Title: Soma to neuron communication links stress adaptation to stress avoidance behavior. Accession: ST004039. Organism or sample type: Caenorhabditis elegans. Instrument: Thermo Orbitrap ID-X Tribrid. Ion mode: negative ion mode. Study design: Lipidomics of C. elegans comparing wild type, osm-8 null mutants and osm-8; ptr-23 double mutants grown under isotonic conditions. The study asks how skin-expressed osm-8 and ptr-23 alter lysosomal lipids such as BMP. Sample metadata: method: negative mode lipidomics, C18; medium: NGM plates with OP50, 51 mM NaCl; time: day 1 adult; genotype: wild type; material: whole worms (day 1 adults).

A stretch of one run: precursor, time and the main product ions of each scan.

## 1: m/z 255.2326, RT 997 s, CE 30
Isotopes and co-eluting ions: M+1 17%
{"peak_list": [[255.1227, 7], [255.1610, 11], [255.1978, 82], [255.2325, 1000], [255.2590, 18], [255.2865, 7], [255.3031, 7]]}

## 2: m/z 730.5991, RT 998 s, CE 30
{"peak_list": [[281.2485, 827], [282.2519, 1000], [283.2548, 453], [465.3177, 85], [466.3207, 76]]}

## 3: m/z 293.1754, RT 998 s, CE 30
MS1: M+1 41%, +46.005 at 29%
{"peak_list": [[66.6729, 255], [80.5722, 237], [91.2741, 246], [121.3915, 286], [193.1605, 1000], [249.1852, 559], [293.1781, 660]]}

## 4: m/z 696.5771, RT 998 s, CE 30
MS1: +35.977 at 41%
{"peak_list": [[87.0089, 427], [88.0038, 1000], [89.0244, 298], [116.5499, 197], [201.4992, 217], [298.6695, 185], [341.6461, 196]]}

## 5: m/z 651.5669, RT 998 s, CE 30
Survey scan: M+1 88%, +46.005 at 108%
{"peak_list": [[72.5808, 449], [96.1953, 385], [174.7160, 428], [184.3551, 399], [608.5562, 1000]]}

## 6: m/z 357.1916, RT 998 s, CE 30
{"peak_list": [[59.0140, 1000], [87.0088, 658], [87.9908, 291], [104.3390, 313], [129.6145, 315], [183.2927, 258]]}

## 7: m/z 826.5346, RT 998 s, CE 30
{"peak_list": [[92.0733, 125], [96.9603, 292], [281.2486, 1000]]}

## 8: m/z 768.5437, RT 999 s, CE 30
{"peak_list": [[100.9334, 294], [158.9755, 187], [305.2484, 132], [306.2510, 71], [307.2640, 1000], [460.3219, 40], [478.3325, 80]]}

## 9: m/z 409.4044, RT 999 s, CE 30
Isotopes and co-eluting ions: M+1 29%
{"peak_list": [[84.2813, 14], [193.0934, 19], [409.4050, 1000]]}

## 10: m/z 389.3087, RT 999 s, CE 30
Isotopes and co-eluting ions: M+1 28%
{"peak_list": [[59.0138, 1000], [87.0091, 40]]}

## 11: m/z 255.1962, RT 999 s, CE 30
{"peak_list": [[99.0449, 86], [255.1977, 1000]]}

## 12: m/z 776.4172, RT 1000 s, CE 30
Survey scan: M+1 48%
{"peak_list": [[81.8311, 792], [101.1492, 866], [110.1640, 928], [174.4189, 961], [291.8901, 835], [602.1440, 1000]]}
